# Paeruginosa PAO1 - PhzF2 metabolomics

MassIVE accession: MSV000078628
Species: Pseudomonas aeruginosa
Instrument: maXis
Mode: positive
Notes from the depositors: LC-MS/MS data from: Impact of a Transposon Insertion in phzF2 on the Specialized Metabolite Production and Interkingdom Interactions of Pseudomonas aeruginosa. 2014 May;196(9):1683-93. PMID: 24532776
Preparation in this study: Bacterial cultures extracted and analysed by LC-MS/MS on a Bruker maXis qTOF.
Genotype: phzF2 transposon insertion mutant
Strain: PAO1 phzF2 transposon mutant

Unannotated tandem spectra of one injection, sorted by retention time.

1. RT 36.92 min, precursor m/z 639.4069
```text
639.4111[100.00%]
575.5118[6.49%]
391.3000[7.46%]
362.9300[7.79%]
309.2814[25.00%]
292.2438[7.46%]
284.2669[6.82%]
283.2671[13.96%]
281.2475[15.91%]
256.2378[7.46%]
255.2348[24.02%]
253.2198[6.17%]
228.9907[6.17%]
226.9552[16.24%]
197.0439[6.49%]
171.0167[6.82%]
159.9730[7.79%]
153.0038[6.49%]
```

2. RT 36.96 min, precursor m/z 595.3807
```text
595.3834[100.00%]
593.2422[8.59%]
525.2864[5.84%]
459.1534[7.90%]
337.1071[7.21%]
268.9477[6.87%]
255.0102[6.53%]
252.1573[6.87%]
226.9488[11.68%]
214.1084[6.53%]
178.1172[8.94%]
```

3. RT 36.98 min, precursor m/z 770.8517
```text
633.5717[6.12%]
612.6191[6.42%]
566.8874[7.95%]
549.3265[7.03%]
498.9044[9.48%]
430.9139[28.44%]
363.9308[13.15%]
362.9280[38.84%]
297.2315[7.03%]
295.9542[6.12%]
294.9399[21.72%]
293.2921[6.12%]
284.3040[9.17%]
280.8979[5.81%]
227.9471[5.81%]
226.9521[100.00%]
222.0951[6.12%]
158.9645[21.72%]
```

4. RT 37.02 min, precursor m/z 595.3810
```text
595.3829[100.00%]
525.2916[2.84%]
423.2086[3.55%]
323.2473[4.09%]
320.8672[4.09%]
268.9731[3.38%]
247.2051[5.68%]
```

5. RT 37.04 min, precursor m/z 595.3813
```text
595.3809[100.00%]
551.9614[4.21%]
452.2457[3.37%]
285.0851[3.87%]
252.1437[3.87%]
158.9627[3.20%]
153.1234[3.20%]
124.9431[3.20%]
```

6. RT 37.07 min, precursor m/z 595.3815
```text
595.3817[100.00%]
526.3044[3.47%]
509.2745[3.91%]
292.2377[3.18%]
218.9271[3.62%]
166.0859[3.33%]
135.0922[3.04%]
90.9733[2.89%]
```

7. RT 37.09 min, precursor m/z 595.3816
```text
595.3802[100.00%]
527.2983[3.02%]
444.1515[3.02%]
354.1015[3.02%]
274.9212[3.17%]
269.2470[2.42%]
258.9206[3.02%]
227.0681[3.47%]
184.8885[3.17%]
```

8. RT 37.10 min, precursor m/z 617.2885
```text
551.3134[3.52%]
550.3070[11.31%]
549.3008[22.91%]
386.2338[3.52%]
382.1772[3.67%]
380.3159[3.38%]
380.1715[5.73%]
379.1707[100.00%]
346.2395[3.38%]
266.2766[3.52%]
264.2622[3.08%]
215.0954[3.08%]
193.0858[3.67%]
105.9944[3.23%]
```

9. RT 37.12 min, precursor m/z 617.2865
```text
551.2969[6.86%]
550.3078[18.14%]
549.3027[48.90%]
549.1860[4.20%]
481.2585[4.20%]
467.2358[6.86%]
385.2350[5.53%]
380.1720[32.52%]
379.1716[100.00%]
366.0770[4.20%]
347.1279[4.87%]
344.9678[4.64%]
297.0975[4.43%]
233.1092[3.10%]
227.1999[4.20%]
200.9503[5.31%]
173.1156[6.41%]
104.9918[4.87%]
```

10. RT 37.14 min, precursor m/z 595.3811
```text
595.3823[100.00%]
549.2851[3.89%]
525.2943[2.72%]
345.2419[4.47%]
283.2678[3.70%]
281.0515[3.89%]
```

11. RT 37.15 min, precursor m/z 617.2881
```text
551.3064[4.34%]
550.3120[23.75%]
549.2993[44.43%]
482.2634[4.34%]
467.2503[4.96%]
386.2412[4.13%]
385.2390[5.99%]
381.1837[4.54%]
380.1747[13.64%]
379.1710[100.00%]
301.1320[4.13%]
234.1172[5.79%]
233.1159[4.75%]
227.1982[4.13%]
215.0994[15.49%]
194.0683[4.13%]
147.0827[5.37%]
104.9928[4.13%]
```

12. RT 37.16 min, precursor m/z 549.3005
```text
381.1733[4.41%]
380.1754[17.52%]
379.1715[100.00%]
233.1132[6.48%]
```

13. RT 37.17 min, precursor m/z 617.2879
```text
550.3107[7.72%]
549.3008[23.17%]
468.2342[3.09%]
467.2386[5.40%]
413.2144[4.05%]
398.1962[3.67%]
391.3103[3.67%]
380.1741[13.32%]
379.1720[100.00%]
345.2438[5.60%]
342.2150[3.86%]
226.9493[6.56%]
215.1714[4.25%]
138.0454[4.25%]
```

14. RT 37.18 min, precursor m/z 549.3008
```text
381.1744[3.78%]
380.1736[18.76%]
379.1712[100.00%]
234.1122[3.28%]
233.1142[5.65%]
```

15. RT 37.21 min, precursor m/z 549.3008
```text
549.3014[3.88%]
381.1717[3.35%]
380.1746[17.18%]
379.1709[100.00%]
345.2388[7.43%]
291.2309[4.92%]
247.2093[4.61%]
233.1121[6.60%]
209.0483[4.40%]
149.0191[4.08%]
104.9918[4.08%]
```

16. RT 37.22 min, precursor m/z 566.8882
```text
565.3329[4.75%]
565.2803[6.78%]
481.2661[7.79%]
395.1445[5.76%]
296.9472[6.78%]
295.0930[6.78%]
294.9389[6.10%]
228.2114[8.14%]
227.9593[5.76%]
227.1982[10.85%]
226.9505[100.00%]
216.1848[6.44%]
189.1470[6.44%]
158.9647[60.35%]
153.1313[6.78%]
```

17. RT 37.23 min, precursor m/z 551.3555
```text
551.3569[100.00%]
549.2926[4.11%]
515.2875[3.71%]
465.2410[2.78%]
397.1779[2.52%]
381.1762[7.29%]
380.1755[17.50%]
379.1714[70.80%]
345.2387[3.71%]
303.9649[2.52%]
299.0587[2.78%]
226.9499[2.39%]
217.1158[2.78%]
216.1121[3.05%]
215.0948[2.26%]
209.0443[2.52%]
158.9660[3.31%]
104.9931[2.52%]
```

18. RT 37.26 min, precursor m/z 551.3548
```text
551.3560[100.00%]
549.2917[2.01%]
548.6340[2.33%]
481.2537[3.60%]
463.3306[2.33%]
381.1516[2.01%]
380.1776[5.40%]
379.1728[22.53%]
352.1413[4.66%]
351.1342[2.01%]
346.2742[2.65%]
346.2483[4.87%]
345.2404[7.51%]
294.1518[2.12%]
275.1202[2.22%]
266.9789[2.33%]
215.1083[2.65%]
195.0505[4.02%]
```

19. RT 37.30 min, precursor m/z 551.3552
```text
551.3556[100.00%]
549.2846[2.74%]
485.3400[2.61%]
466.2700[2.61%]
465.2315[3.65%]
453.4274[2.74%]
380.1767[2.74%]
379.1734[10.95%]
345.2374[7.43%]
281.9019[2.61%]
248.1974[3.13%]
216.1409[3.00%]
211.1219[2.87%]
211.0525[2.48%]
209.0464[3.00%]
162.9412[3.00%]
149.0958[3.00%]
128.9535[2.87%]
```

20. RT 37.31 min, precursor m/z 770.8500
```text
637.2479[6.25%]
634.8784[7.81%]
566.8918[9.69%]
550.0211[5.94%]
498.9053[8.12%]
431.9079[4.69%]
430.9178[20.31%]
369.1216[9.38%]
363.9335[6.56%]
362.9269[47.19%]
294.9380[27.20%]
227.9527[10.31%]
226.9519[100.00%]
221.0816[8.75%]
204.0829[5.94%]
195.0014[6.87%]
161.0305[8.12%]
158.9637[18.75%]
```

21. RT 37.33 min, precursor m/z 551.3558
```text
551.3547[100.00%]
549.3904[2.84%]
549.3038[3.69%]
481.2604[3.55%]
379.1699[2.69%]
352.1389[4.25%]
345.2344[3.55%]
322.1396[3.12%]
296.0801[2.84%]
295.1400[4.82%]
294.1386[2.98%]
264.9281[3.26%]
221.0823[3.26%]
219.1118[3.26%]
214.1163[3.69%]
191.1013[2.69%]
155.0660[3.69%]
142.0570[3.12%]
```

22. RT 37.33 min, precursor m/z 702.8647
```text
617.3514[3.67%]
500.9429[3.67%]
498.8979[5.87%]
430.9113[6.60%]
362.9279[17.61%]
302.9729[3.49%]
296.9872[3.85%]
296.9395[4.40%]
295.9467[3.67%]
294.9375[19.63%]
228.9678[4.04%]
227.9518[5.14%]
227.1953[5.87%]
226.9514[100.00%]
226.8521[3.49%]
178.8231[3.49%]
158.9646[24.22%]
134.9993[3.67%]
```

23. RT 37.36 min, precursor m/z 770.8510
```text
571.8471[3.76%]
499.1162[3.57%]
498.8907[10.53%]
481.0953[4.89%]
432.9158[3.76%]
430.9131[22.00%]
362.9266[29.69%]
299.0646[3.76%]
294.9387[25.00%]
274.1009[4.14%]
239.1098[4.14%]
226.9508[100.00%]
218.9149[3.95%]
207.0361[5.26%]
158.9656[9.21%]
136.0040[3.76%]
127.1421[3.76%]
119.9990[4.14%]
```

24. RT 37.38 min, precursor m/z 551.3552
```text
551.3574[100.00%]
379.1659[4.82%]
352.1480[4.99%]
351.1319[3.96%]
348.2559[3.79%]
345.2378[2.93%]
300.9284[3.61%]
271.1598[4.47%]
219.1684[3.27%]
200.9482[3.27%]
195.1389[3.27%]
193.0116[4.13%]
144.0791[4.82%]
```

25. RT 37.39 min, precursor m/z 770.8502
```text
634.9016[7.19%]
503.1455[6.56%]
501.9242[6.56%]
498.9063[16.87%]
430.9164[45.63%]
362.9259[51.56%]
335.2258[8.12%]
302.0540[6.56%]
296.9508[7.19%]
295.1034[8.12%]
294.9381[29.05%]
240.0983[10.31%]
227.9545[11.88%]
226.9516[100.00%]
216.0095[7.19%]
204.0604[6.56%]
158.9647[21.88%]
90.9808[6.25%]
```

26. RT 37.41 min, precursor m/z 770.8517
```text
768.5316[4.61%]
634.8574[3.46%]
585.5230[5.07%]
567.8940[4.61%]
566.8876[8.53%]
498.9062[4.38%]
431.9143[13.83%]
430.9139[18.90%]
362.9274[62.21%]
294.9412[23.50%]
226.9521[100.00%]
195.0084[5.53%]
184.0705[4.61%]
158.9634[17.97%]
90.9789[11.06%]
```

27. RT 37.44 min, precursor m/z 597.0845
```text
597.0834[100.00%]
595.4672[4.60%]
595.3805[14.94%]
595.0257[4.60%]
430.9097[2.99%]
420.9384[5.29%]
408.2622[5.52%]
406.9054[4.83%]
302.2164[5.06%]
242.9319[4.83%]
226.9502[12.65%]
213.0042[5.98%]
161.0963[4.60%]
158.9637[4.60%]
113.1304[6.21%]
```

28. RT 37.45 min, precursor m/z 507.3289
```text
507.3314[100.00%]
438.2628[2.33%]
437.2384[1.52%]
421.2255[1.82%]
407.2549[1.92%]
381.1957[1.31%]
301.2048[1.92%]
287.1515[1.92%]
259.1220[1.42%]
256.2980[2.43%]
243.1218[2.83%]
239.0921[2.02%]
183.0982[1.62%]
142.0624[2.43%]
139.0732[2.22%]
127.0349[1.92%]
126.0664[2.22%]
```

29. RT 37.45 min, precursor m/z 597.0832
```text
597.0853[100.00%]
595.3820[17.88%]
593.4122[4.64%]
527.1629[4.42%]
431.9223[4.19%]
430.9199[4.42%]
381.1241[5.08%]
325.1387[4.19%]
294.9328[5.08%]
281.9326[4.42%]
249.0790[4.64%]
226.9504[9.49%]
```

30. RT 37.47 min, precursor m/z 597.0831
```text
597.0847[100.00%]
595.3813[11.20%]
578.1194[3.41%]
533.4168[3.08%]
527.3219[3.08%]
362.9244[3.25%]
336.9316[3.25%]
325.1920[3.41%]
323.9740[3.08%]
272.1986[4.22%]
263.0906[3.25%]
226.9523[8.61%]
175.1021[3.57%]
158.9621[10.23%]
```

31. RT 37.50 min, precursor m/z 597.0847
```text
597.0820[100.00%]
595.3854[14.82%]
356.0606[3.16%]
226.9501[8.64%]
158.9630[2.88%]
118.9708[3.02%]
```

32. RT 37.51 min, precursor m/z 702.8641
```text
430.9117[10.47%]
363.9304[3.34%]
362.9274[14.72%]
356.0718[4.40%]
294.9390[12.14%]
264.9281[3.19%]
242.9248[3.34%]
227.9579[6.98%]
226.9518[100.00%]
221.0823[3.03%]
158.9641[24.13%]
134.9993[3.49%]
90.9761[3.64%]
```

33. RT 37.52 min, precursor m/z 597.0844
```text
597.0851[100.00%]
595.3894[15.45%]
576.1187[3.97%]
362.9346[2.92%]
279.0949[3.97%]
269.2477[4.39%]
229.0534[5.22%]
226.9515[12.32%]
216.9252[4.59%]
200.9479[4.17%]
158.9636[4.17%]
```

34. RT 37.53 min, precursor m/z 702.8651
```text
634.8724[5.44%]
445.1209[5.20%]
431.0864[5.20%]
430.9119[17.32%]
408.7606[4.95%]
390.3005[5.20%]
362.9248[27.98%]
359.0208[5.69%]
356.0798[5.69%]
294.9403[38.87%]
228.9541[5.44%]
227.9569[5.94%]
226.9519[100.00%]
226.0629[5.20%]
185.1134[6.68%]
184.0706[5.44%]
158.9645[32.18%]
90.9762[8.17%]
```

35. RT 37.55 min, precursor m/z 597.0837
```text
597.0837[100.00%]
595.3833[26.17%]
577.1153[5.92%]
527.7613[6.54%]
430.9073[5.92%]
366.9006[6.85%]
362.9279[6.54%]
324.2860[8.41%]
294.3221[5.92%]
270.9768[5.92%]
242.9313[6.54%]
226.9496[14.64%]
197.0158[6.54%]
174.9445[6.23%]
158.9835[5.92%]
158.9622[6.23%]
155.0147[5.92%]
122.9271[5.92%]
```

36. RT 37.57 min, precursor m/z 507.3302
```text
507.3301[100.00%]
505.3415[2.69%]
438.2348[2.56%]
437.2320[4.73%]
429.3135[2.81%]
261.0624[2.69%]
243.1165[2.17%]
230.1179[2.69%]
199.0972[2.94%]
183.1031[2.43%]
177.1073[3.32%]
140.0806[2.81%]
```

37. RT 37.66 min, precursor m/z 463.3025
```text
463.3029[100.00%]
393.2067[3.58%]
377.1826[1.67%]
337.1583[5.37%]
325.1808[2.27%]
267.1274[3.10%]
229.1613[2.63%]
226.9493[5.13%]
215.0896[2.86%]
199.0859[2.51%]
186.0818[3.10%]
177.1125[2.39%]
171.0638[1.79%]
158.9688[2.39%]
157.0858[3.22%]
155.0638[2.75%]
154.9697[2.39%]
127.0359[2.63%]
```

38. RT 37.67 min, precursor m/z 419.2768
```text
419.2771[100.00%]
349.1849[3.77%]
334.1593[4.14%]
321.1360[3.20%]
293.1308[11.68%]
269.2081[3.96%]
221.0556[3.20%]
204.0600[4.52%]
203.0529[4.14%]
184.0783[3.58%]
171.0681[3.96%]
155.0687[3.58%]
146.9816[3.58%]
133.0887[4.71%]
113.0562[6.21%]
```

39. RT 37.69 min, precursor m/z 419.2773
```text
419.2765[100.00%]
356.9471[3.59%]
349.1767[3.25%]
333.1746[3.08%]
321.1465[8.72%]
294.1413[5.81%]
293.1357[11.96%]
199.0971[4.44%]
171.0615[7.18%]
155.0687[9.91%]
146.9838[3.76%]
142.0619[7.52%]
```

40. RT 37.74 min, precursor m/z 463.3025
```text
463.3029[100.00%]
394.2063[3.22%]
393.2044[3.05%]
378.1996[3.22%]
377.1889[2.37%]
337.1637[2.88%]
303.2710[3.22%]
226.9522[3.56%]
191.0741[3.39%]
186.0878[9.66%]
173.0267[4.07%]
172.1151[3.22%]
158.9613[5.59%]
```

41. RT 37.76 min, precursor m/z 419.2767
```text
419.2785[100.00%]
384.2896[3.58%]
333.1641[6.98%]
321.1445[4.47%]
298.2231[3.94%]
294.1451[3.76%]
293.1339[12.70%]
221.0558[3.76%]
193.1993[4.29%]
173.0871[3.40%]
171.0626[11.27%]
168.0699[3.40%]
155.1407[4.11%]
146.9806[5.55%]
142.0614[7.51%]
141.0543[5.37%]
129.0551[3.76%]
94.0695[4.11%]
```

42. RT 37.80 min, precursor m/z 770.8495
```text
566.8817[4.89%]
500.1343[3.62%]
498.9081[6.34%]
434.8851[3.44%]
430.9160[18.66%]
363.2334[3.62%]
362.9260[31.15%]
322.2367[3.44%]
294.9384[25.17%]
274.0912[3.62%]
239.0925[3.26%]
227.9536[5.07%]
226.9510[100.00%]
221.0798[3.62%]
184.0703[4.17%]
158.9630[15.76%]
135.0042[7.43%]
133.0911[3.99%]
```

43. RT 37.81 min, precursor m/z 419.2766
```text
419.2773[100.00%]
386.2331[6.15%]
343.2272[4.49%]
333.1647[7.80%]
327.2171[4.49%]
321.1462[4.02%]
294.1337[4.97%]
293.1392[10.17%]
267.1632[4.73%]
203.0479[4.49%]
200.9363[4.49%]
146.9818[10.64%]
142.9403[4.73%]
142.0597[15.37%]
135.0527[4.97%]
113.0583[4.73%]
112.0500[4.97%]
```

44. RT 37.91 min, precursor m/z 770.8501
```text
767.5561[3.32%]
767.5010[3.32%]
505.1319[4.15%]
498.9028[7.13%]
431.9061[5.64%]
430.9148[37.82%]
362.9298[41.46%]
294.9390[22.89%]
294.8573[3.98%]
285.0408[3.48%]
227.9494[6.80%]
226.9525[100.00%]
221.0829[3.32%]
195.0027[3.15%]
158.9640[13.43%]
108.0846[8.46%]
103.0389[3.15%]
90.9770[3.65%]
```

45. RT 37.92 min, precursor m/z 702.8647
```text
431.0688[4.08%]
430.9134[9.05%]
429.0898[9.05%]
373.0823[4.21%]
372.1056[4.97%]
371.1026[9.94%]
362.9250[29.17%]
359.0278[4.08%]
357.0639[6.88%]
355.0720[18.73%]
300.0631[4.59%]
299.0627[9.42%]
297.0817[4.33%]
294.9381[11.85%]
227.9505[12.74%]
226.9515[100.00%]
223.0653[14.39%]
158.9644[20.00%]
```

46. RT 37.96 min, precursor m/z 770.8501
```text
634.8823[3.38%]
498.9014[4.74%]
494.4218[3.21%]
431.9137[7.62%]
430.9127[22.00%]
363.9243[5.25%]
362.9265[41.97%]
299.0517[3.21%]
294.9366[16.92%]
228.9545[3.05%]
227.9518[6.09%]
226.9511[100.00%]
204.0851[3.21%]
195.0020[3.38%]
158.9647[25.22%]
155.1278[3.55%]
```

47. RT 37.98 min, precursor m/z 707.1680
```text
707.1661[100.00%]
431.0793[12.54%]
430.0941[11.32%]
372.0997[10.09%]
362.9292[10.40%]
361.0238[11.62%]
360.0322[8.56%]
357.0664[10.09%]
356.0667[10.09%]
355.0750[16.52%]
299.0630[15.60%]
294.9406[10.71%]
227.9552[15.30%]
227.0560[8.26%]
226.9496[33.33%]
225.0617[9.78%]
224.0593[14.37%]
223.0665[9.17%]
```

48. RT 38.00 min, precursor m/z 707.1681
```text
707.1716[100.00%]
432.0870[6.43%]
431.0881[10.89%]
430.0875[9.66%]
373.0937[12.62%]
372.1287[6.43%]
355.0662[9.41%]
303.0465[6.19%]
301.1043[6.68%]
301.0566[9.41%]
299.0639[8.42%]
297.0827[9.41%]
294.9452[13.37%]
281.0560[8.91%]
226.9504[28.47%]
225.0578[6.19%]
224.0672[13.12%]
158.9757[6.43%]
```

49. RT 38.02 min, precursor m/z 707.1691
```text
707.1662[100.00%]
373.0979[12.76%]
371.1087[12.76%]
362.9260[6.77%]
361.0175[8.33%]
359.0276[9.64%]
358.0715[6.77%]
357.0688[15.10%]
356.0666[21.62%]
355.0731[19.53%]
342.0183[8.86%]
301.0625[7.29%]
299.0646[12.76%]
229.0440[6.51%]
227.9564[10.68%]
226.9512[20.06%]
223.0635[15.10%]
158.9652[8.59%]
```

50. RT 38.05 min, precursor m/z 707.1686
```text
707.1675[100.00%]
704.4023[5.08%]
432.0861[11.38%]
429.0952[7.32%]
373.0977[5.49%]
372.1113[8.13%]
359.0300[6.10%]
357.0724[14.03%]
356.0685[5.29%]
355.0721[9.96%]
299.0801[7.93%]
299.0568[10.36%]
283.0478[6.91%]
242.9201[5.08%]
226.9520[18.30%]
224.0622[7.12%]
223.0627[8.54%]
158.9640[7.93%]
```

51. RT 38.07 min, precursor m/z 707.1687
```text
707.1693[100.00%]
703.4070[6.48%]
415.0229[5.33%]
373.0951[5.71%]
358.0721[7.81%]
357.0694[19.81%]
356.0742[8.95%]
355.0735[11.43%]
343.0267[5.14%]
342.0184[8.38%]
301.0590[6.85%]
285.0139[5.91%]
270.9793[6.29%]
227.9570[7.24%]
226.9536[10.10%]
225.0580[6.09%]
223.0636[8.57%]
158.9662[14.28%]
```

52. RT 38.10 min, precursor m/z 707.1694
```text
707.1686[100.00%]
704.4165[7.07%]
431.0857[6.52%]
429.0933[4.89%]
373.1009[8.51%]
362.9256[5.07%]
357.0677[15.58%]
356.0675[15.76%]
355.0702[7.07%]
302.0709[5.26%]
300.0640[8.33%]
298.0835[7.24%]
297.0839[5.98%]
294.9365[5.07%]
226.9504[21.19%]
225.0587[6.70%]
224.0630[9.06%]
159.0031[4.53%]
```

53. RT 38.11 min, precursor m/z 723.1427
```text
723.1416[100.00%]
721.4996[10.50%]
553.2591[10.50%]
551.3458[7.78%]
525.2331[9.34%]
474.9325[5.45%]
430.9109[7.39%]
406.0347[8.95%]
378.8942[10.89%]
363.9270[7.78%]
362.9220[17.50%]
294.9453[5.45%]
270.9804[8.56%]
267.9697[7.39%]
242.9276[15.95%]
226.9550[10.50%]
```

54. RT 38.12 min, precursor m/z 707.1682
```text
707.1673[100.00%]
703.4144[4.05%]
433.0832[3.66%]
431.9082[3.79%]
430.9238[4.05%]
373.1021[4.44%]
362.0270[3.92%]
359.0348[4.18%]
357.0705[10.44%]
356.0736[13.45%]
355.0704[5.35%]
301.0548[4.83%]
300.0578[3.66%]
299.0643[9.92%]
297.0898[5.35%]
285.0056[6.01%]
242.9229[3.39%]
226.9493[12.54%]
```

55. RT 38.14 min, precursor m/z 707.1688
```text
707.1658[100.00%]
703.4172[3.85%]
642.4743[3.85%]
430.9178[4.68%]
430.0880[5.23%]
417.0378[4.13%]
373.0999[4.40%]
361.0287[5.50%]
359.0267[6.74%]
357.0692[20.78%]
356.0717[6.60%]
355.0762[4.13%]
299.0562[4.54%]
297.0929[4.54%]
228.9543[4.54%]
227.9563[5.91%]
226.9517[11.69%]
158.9630[5.50%]
```

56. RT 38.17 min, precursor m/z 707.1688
```text
707.1673[100.00%]
705.4160[4.58%]
431.0856[10.86%]
430.0918[4.34%]
429.0889[7.84%]
374.1002[6.51%]
373.0980[7.24%]
372.1053[5.67%]
359.0334[7.60%]
357.0656[12.18%]
356.0714[8.56%]
355.0717[11.34%]
301.0635[5.07%]
299.0633[5.19%]
297.0924[4.46%]
228.9585[4.82%]
226.9503[11.94%]
223.0664[9.65%]
```

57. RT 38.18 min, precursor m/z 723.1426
```text
723.1428[100.00%]
721.5014[19.87%]
709.0806[7.29%]
685.4302[7.62%]
553.2614[8.61%]
525.2311[5.96%]
430.9225[7.29%]
393.2971[4.64%]
385.0925[7.62%]
362.9242[8.94%]
297.1489[6.95%]
270.9731[6.95%]
242.9240[6.95%]
226.9514[11.59%]
174.9492[6.95%]
158.9604[11.26%]
125.0989[6.95%]
```

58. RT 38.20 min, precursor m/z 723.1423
```text
723.1428[100.00%]
721.5173[14.28%]
720.6444[6.62%]
718.2284[6.62%]
553.2411[8.36%]
536.5024[6.62%]
525.2258[13.24%]
467.3182[8.71%]
430.9190[10.46%]
362.9282[17.08%]
339.1505[7.67%]
294.9357[7.32%]
265.9622[7.67%]
242.9131[6.62%]
228.9539[6.62%]
226.9517[12.89%]
158.9657[7.67%]
135.0042[10.46%]
```

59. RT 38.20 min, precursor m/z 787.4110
```text
787.4133[100.00%]
746.3849[10.79%]
745.3684[7.37%]
724.3779[9.21%]
723.3835[23.43%]
721.4987[6.05%]
525.2266[5.79%]
310.9231[11.05%]
242.9250[8.95%]
234.1337[5.79%]
227.9531[6.05%]
226.9489[16.32%]
222.0862[5.79%]
207.9959[7.63%]
195.0027[5.79%]
192.0788[10.53%]
166.0575[6.05%]
147.0480[10.79%]
```

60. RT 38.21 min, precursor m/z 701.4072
```text
701.4089[100.00%]
503.2475[14.33%]
429.0875[10.01%]
410.2989[10.33%]
409.2921[27.95%]
371.1042[11.61%]
362.9253[16.33%]
359.0296[8.89%]
357.0694[10.17%]
356.0685[12.25%]
355.0698[41.87%]
315.1055[18.18%]
299.0619[11.85%]
297.0833[9.84%]
281.0514[7.85%]
226.9522[37.55%]
223.0644[10.49%]
158.9647[9.45%]
```

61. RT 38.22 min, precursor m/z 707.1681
```text
707.1682[100.00%]
704.4180[5.71%]
703.4130[5.05%]
431.0858[4.28%]
372.0997[4.39%]
371.1001[8.56%]
362.9441[4.17%]
360.0346[3.95%]
358.0706[7.35%]
357.0651[9.55%]
356.0734[10.86%]
355.0692[10.32%]
301.0607[3.73%]
285.0118[3.84%]
226.9516[10.54%]
225.0646[6.37%]
224.0643[3.62%]
223.0643[5.38%]
```

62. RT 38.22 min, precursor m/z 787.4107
```text
787.4117[100.00%]
745.3643[7.97%]
723.3974[11.39%]
608.8887[5.01%]
467.1070[5.24%]
451.1517[5.92%]
379.9049[5.47%]
339.2919[9.56%]
318.9467[5.01%]
309.1791[4.78%]
294.9368[7.75%]
235.1111[5.69%]
234.1212[4.78%]
226.9511[7.06%]
192.0896[5.01%]
191.0739[5.24%]
184.0702[5.47%]
147.0458[11.85%]
```

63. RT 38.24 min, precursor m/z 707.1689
```text
707.1680[100.00%]
703.4142[6.00%]
430.0898[4.21%]
373.0994[4.84%]
372.1026[5.37%]
371.1004[6.84%]
360.0317[4.00%]
359.0283[3.79%]
357.0660[13.48%]
356.0718[9.69%]
355.0663[7.26%]
304.0160[4.42%]
299.0902[4.32%]
299.0653[4.10%]
287.0081[6.84%]
226.9529[10.42%]
223.0639[8.95%]
149.0421[4.74%]
```

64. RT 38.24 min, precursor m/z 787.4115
```text
787.4125[100.00%]
745.3856[7.10%]
724.3931[7.31%]
723.3862[24.73%]
525.2202[7.10%]
449.1143[5.16%]
430.9050[5.38%]
362.9254[5.59%]
337.9319[4.73%]
294.9423[4.73%]
280.2415[5.59%]
242.9239[9.89%]
236.1061[5.38%]
226.9518[9.89%]
207.9986[7.96%]
191.0756[7.96%]
158.9640[5.16%]
147.0474[7.96%]
```

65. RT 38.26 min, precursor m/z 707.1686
```text
707.1681[100.00%]
703.4154[10.47%]
429.0854[4.63%]
373.1007[7.35%]
371.1031[8.26%]
361.0277[4.63%]
360.0309[6.34%]
359.0276[4.43%]
358.0724[3.93%]
357.0703[11.08%]
356.0683[9.06%]
355.0709[13.79%]
297.0827[4.03%]
282.0531[4.13%]
226.9517[12.68%]
225.0566[4.83%]
223.0601[8.06%]
158.9639[3.63%]
```

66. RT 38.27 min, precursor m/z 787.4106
```text
787.4109[100.00%]
784.1738[5.84%]
723.4007[4.33%]
604.5345[7.91%]
603.5317[9.42%]
567.2800[5.46%]
537.9265[4.33%]
537.8896[5.84%]
430.9110[8.85%]
404.9140[5.08%]
294.9390[5.27%]
226.9529[7.91%]
192.0760[4.33%]
191.0732[6.97%]
168.0157[5.08%]
149.0436[4.14%]
147.0486[10.74%]
130.0011[5.65%]
```

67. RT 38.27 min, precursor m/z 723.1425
```text
723.1441[100.00%]
721.5042[5.69%]
721.3416[4.61%]
685.4413[5.96%]
584.8686[5.42%]
525.2321[17.35%]
449.1779[5.15%]
362.9260[5.96%]
336.9314[5.15%]
312.0355[5.15%]
227.9523[4.34%]
226.9529[21.14%]
158.9623[5.69%]
135.0042[6.77%]
```

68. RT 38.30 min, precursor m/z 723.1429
```text
723.1432[100.00%]
721.5023[10.50%]
685.4556[8.95%]
525.2222[6.62%]
516.8735[5.45%]
451.1638[16.35%]
363.9474[7.78%]
336.9305[7.39%]
327.2380[7.39%]
294.9418[7.78%]
270.9834[8.95%]
226.9513[15.17%]
158.9640[5.45%]
```

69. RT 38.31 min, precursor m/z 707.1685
```text
707.1666[100.00%]
704.4150[3.56%]
429.0844[3.65%]
373.1013[4.87%]
363.9419[2.81%]
360.0679[3.09%]
360.0322[4.31%]
359.0297[3.37%]
357.0667[6.93%]
356.0742[6.27%]
355.0714[13.49%]
299.0658[3.65%]
282.0499[3.84%]
228.9605[3.18%]
227.9536[4.21%]
226.9512[15.82%]
225.0594[2.90%]
223.0645[3.93%]
```

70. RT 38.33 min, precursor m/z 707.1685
```text
707.1709[100.00%]
704.4202[3.40%]
447.1170[3.40%]
431.0865[6.09%]
430.0936[3.13%]
375.0767[3.67%]
373.1016[5.01%]
372.1052[4.21%]
371.1019[3.58%]
357.0707[8.50%]
356.0718[9.04%]
355.0699[4.03%]
300.0660[3.94%]
299.0705[3.04%]
268.9770[3.13%]
226.9519[14.42%]
223.0648[5.82%]
158.9637[6.35%]
```

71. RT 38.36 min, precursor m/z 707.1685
```text
707.1685[100.00%]
432.0927[4.18%]
430.0807[4.26%]
429.0829[3.68%]
374.0977[5.43%]
373.1009[7.86%]
358.0718[4.26%]
357.0710[9.36%]
356.0696[8.36%]
355.0690[7.77%]
309.2841[2.92%]
299.0751[2.92%]
242.9348[2.59%]
228.9533[3.68%]
226.9521[11.53%]
224.0617[4.68%]
223.0646[3.93%]
158.9646[3.17%]
```

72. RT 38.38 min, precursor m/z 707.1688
```text
707.1660[100.00%]
374.1026[2.73%]
373.1027[4.75%]
372.1039[3.89%]
371.0976[4.83%]
359.0247[2.80%]
357.0695[6.23%]
356.0692[5.84%]
355.0697[4.28%]
300.0590[4.83%]
298.0896[3.35%]
294.9422[2.96%]
226.9522[13.39%]
225.0640[4.05%]
224.0610[5.29%]
223.0627[4.67%]
158.9649[3.89%]
149.0439[4.44%]
```

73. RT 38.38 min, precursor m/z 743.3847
```text
743.3837[100.00%]
406.9502[4.09%]
309.1362[5.51%]
288.1816[4.26%]
270.9792[6.75%]
265.9641[6.93%]
235.1012[9.59%]
233.1176[3.73%]
226.9504[20.07%]
200.9517[5.86%]
175.1354[3.91%]
148.0592[4.44%]
148.0409[4.09%]
147.0474[8.88%]
134.0880[3.73%]
133.0908[3.73%]
130.9908[3.73%]
117.0891[3.73%]
```

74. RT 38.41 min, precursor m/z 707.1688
```text
707.1666[100.00%]
431.0900[6.23%]
430.0841[4.80%]
373.1013[3.36%]
372.0978[3.04%]
371.0995[3.92%]
359.0746[2.80%]
358.0664[6.32%]
357.0657[10.63%]
356.0748[4.00%]
355.0694[4.71%]
301.0541[4.16%]
299.0624[3.84%]
297.0889[4.24%]
227.9574[2.80%]
226.9514[10.55%]
223.0658[4.80%]
158.9629[3.12%]
```
